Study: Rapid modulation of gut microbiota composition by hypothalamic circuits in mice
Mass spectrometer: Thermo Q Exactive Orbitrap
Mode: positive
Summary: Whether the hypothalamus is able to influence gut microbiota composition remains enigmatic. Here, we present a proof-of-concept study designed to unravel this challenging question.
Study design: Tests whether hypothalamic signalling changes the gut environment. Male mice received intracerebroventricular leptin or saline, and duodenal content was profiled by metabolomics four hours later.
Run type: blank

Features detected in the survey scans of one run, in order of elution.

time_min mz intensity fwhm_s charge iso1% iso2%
30.72 110.5216 2.6e4 45 - - -
30.72 224.9880 1.3e4 16 - - -
30.72 307.8025 1.2e4 52 - - -
30.72 188.9308 1.1e4 58 - - -
30.72 160.9329 1.1e4 26 - - -
30.72 222.7940 1.1e4 55 - - -
30.78 298.3465 1.0e4 32 - - -
30.83 83.0398 1.5e5 35 - - -
30.83 95.0356 2.2e4 139 - - -
30.83 140.1070 1.3e4 149 - - -
30.83 393.2969 1.2e4 65 - - -
30.83 81.0535 1.1e4 29 - - -
30.83 189.0523 1.1e4 49 - - -
30.83 133.0793 1.1e4 78 - - -
30.89 60.0447 3.0e5 42 - - -
30.89 83.0811 1.4e5 55 - - -
30.89 231.9527 2.2e4 132 - - -
30.89 217.8389 1.7e4 94 - - -
30.89 257.0992 1.6e4 78 - - -
30.89 188.9783 1.3e4 23 - - -
30.89 137.1014 1.1e4 29 - - -
30.89 207.0851 1.1e4 16 - - -
30.89 232.9782 1.0e4 65 - - -
30.89 255.9057 9.8e3 23 - - -
30.89 144.0806 9.5e3 26 - - -
30.94 81.0257 5.0e4 104 - - -
30.94 105.9533 4.4e4 100 - - -
30.94 170.0924 1.4e4 39 - - -
30.94 279.0927 1.3e4 26 - - -
30.94 310.2221 1.2e4 74 - - -
30.94 158.9640 1.1e4 74 - - -
30.94 167.0927 1.0e4 36 - - -
30.99 79.9898 3.0e5 16 - - -
30.99 83.0406 1.1e5 16 - - -
30.99 67.0373 1.0e4 19 - - -
30.99 224.7911 1.0e4 29 - - -
31.05 338.2532 1.5e4 142 - - -
31.05 380.3367 1.4e4 42 - - -
31.15 81.0425 1.1e5 78 - - -
31.15 95.0857 2.0e4 29 - - -
31.15 150.0663 1.7e4 39 - - -
31.15 109.5215 1.3e4 81 - - -
31.15 241.0268 1.2e4 36 - - -
31.15 164.1433 1.0e4 36 - - -
31.15 103.0947 1.0e4 19 - - -
31.21 84.0574 4.2e5 35 - - -
31.21 330.2092 1.6e4 81 - - -
31.21 106.0394 1.2e4 74 - - -
31.21 132.5312 1.2e4 42 - - -
31.21 160.9329 1.1e4 32 - - -
31.21 123.0916 1.1e4 45 - - -
31.21 218.1538 1.1e4 91 - - -
31.21 268.2117 1.0e4 45 - - -
31.21 200.9721 9.9e3 32 - - -
31.26 96.0637 4.1e5 42 - - -
31.26 83.0629 3.7e5 55 - - -
31.26 83.0403 1.5e5 23 - - -
31.26 82.0526 7.2e4 36 - - -
31.26 130.5333 1.6e4 104 - - -
31.26 101.0345 1.6e4 84 - - -
31.26 228.0898 1.4e4 74 - - -
31.26 284.1701 1.1e4 107 - - -
31.26 133.0632 9.7e3 32 - - -
31.31 125.0821 1.8e4 78 - - -
31.31 268.1749 1.7e4 149 - - -
31.31 244.1903 1.6e4 133 - - -
31.31 155.1178 1.3e4 26 - - -
31.31 224.9881 1.2e4 65 - - -
31.31 201.0732 1.1e4 39 - - -
31.31 246.1698 1.0e4 26 - - -
31.37 81.0425 1.1e5 71 - - -
31.37 96.0573 5.6e4 32 - - -
31.42 219.8360 1.5e4 142 - - -
31.48 91.0290 1.4e4 32 - - -
31.48 91.0415 1.1e4 29 - - -
31.48 190.0507 1.0e4 39 - - -
31.53 279.0930 1.2e4 26 - - -
31.53 113.1072 1.0e4 29 - - -
31.58 229.9533 2.1e4 26 - - -
31.64 84.0574 4.1e5 36 - - -
31.64 83.0732 3.4e4 55 - - -
31.64 97.0634 3.0e4 74 - - -
31.64 103.0947 1.5e4 26 - - -
31.64 130.0913 1.5e4 19 - - -
31.64 105.0448 1.4e4 65 - - -
31.64 154.1226 1.2e4 36 - - -
31.64 213.9486 1.2e4 87 - - -
31.64 150.0913 1.1e4 29 - - -
31.64 197.9100 1.0e4 36 - - -
31.64 144.1382 1.0e4 29 - - -
31.69 60.0447 3.0e5 23 1 5 -
31.69 207.0853 1.1e4 29 - - -
31.69 81.0347 1.1e4 29 - - -
31.75 188.9783 1.2e4 55 - - -
31.75 178.8808 1.2e4 32 - - -
31.75 437.2349 1.1e4 29 - - -
31.91 60.0447 2.9e5 10 - - -
31.91 66.0340 1.6e5 42 - - -
31.91 229.9178 1.2e4 16 - - -
31.91 268.1389 1.2e4 23 - - -
31.91 166.0612 1.2e4 23 - - -
31.96 200.9957 1.2e4 26 - - -
31.96 173.9564 1.2e4 55 - - -
32.02 83.0794 5.5e4 23 - - -
32.02 166.0974 1.5e4 45 - - -
32.02 228.9196 1.3e4 29 - - -
32.02 307.8021 1.2e4 58 - - -
32.02 232.1692 1.2e4 32 - - -
32.07 60.0447 3.1e5 16 - - -
32.07 365.8060 1.2e4 52 - - -
32.12 65.0262 1.4e4 32 - - -
32.12 167.0815 1.3e4 87 - - -
32.12 137.1011 1.2e4 39 - - -
32.18 97.0670 1.4e4 55 - - -
32.23 79.9898 3.8e5 49 - - -
32.23 60.0447 3.4e5 26 - - -
32.23 96.0574 6.1e4 55 - - -
32.23 83.0687 3.2e4 103 - - -
32.23 142.0975 1.8e4 149 - - -
32.23 321.1661 1.7e4 149 - - -
32.23 358.7848 1.0e4 49 - - -
32.29 83.0805 1.4e5 58 - - -
32.29 103.0502 1.6e4 39 - - -
32.29 130.0812 1.6e4 74 - - -
32.29 79.0429 1.2e4 32 - - -
32.34 112.0869 9.0e4 16 - - -
32.34 83.0660 5.2e4 58 - - -
32.34 83.0714 2.6e4 71 - - -
32.34 150.1025 2.4e4 16 - - -
32.34 123.0664 1.8e4 42 - - -
32.34 148.0868 1.4e4 26 - - -
32.34 257.9336 1.3e4 49 - - -
32.34 132.0905 1.2e4 159 - - -
32.34 225.1960 1.2e4 29 - - -
32.34 305.1567 1.1e4 16 - - -
32.34 151.0865 9.9e3 36 - - -
32.39 82.0526 7.1e4 16 - - -
32.39 218.1539 1.3e4 29 - - -
32.39 172.1330 1.3e4 29 - - -
32.39 140.0106 1.2e4 16 - - -
32.39 207.0851 1.2e4 19 - - -
32.39 277.9215 1.1e4 16 - - -
32.45 94.0525 4.3e5 26 - - -
32.45 141.1134 1.9e5 84 - - -
32.45 229.9536 2.2e4 36 - - -
32.45 330.2095 1.5e4 49 - - -
32.45 206.9149 1.1e4 42 - - -
32.45 222.7941 1.1e4 49 - - -
32.45 268.2115 9.8e3 39 - - -
32.50 96.0637 4.2e5 58 - - -
32.50 133.1052 1.1e4 19 - - -
32.50 146.1538 1.1e4 26 - - -
32.56 84.0443 7.5e4 55 - - -
32.56 103.0947 1.4e4 26 - - -
32.56 780.2699 1.4e4 39 - - -
32.56 127.9621 1.3e4 84 - - -
32.56 81.0527 1.1e4 19 - - -
32.66 266.8764 1.2e4 16 - - -
32.66 238.0991 1.2e4 81 - - -
32.77 184.9284 1.2e4 29 - - -
32.77 95.0239 9.5e3 71 - - -
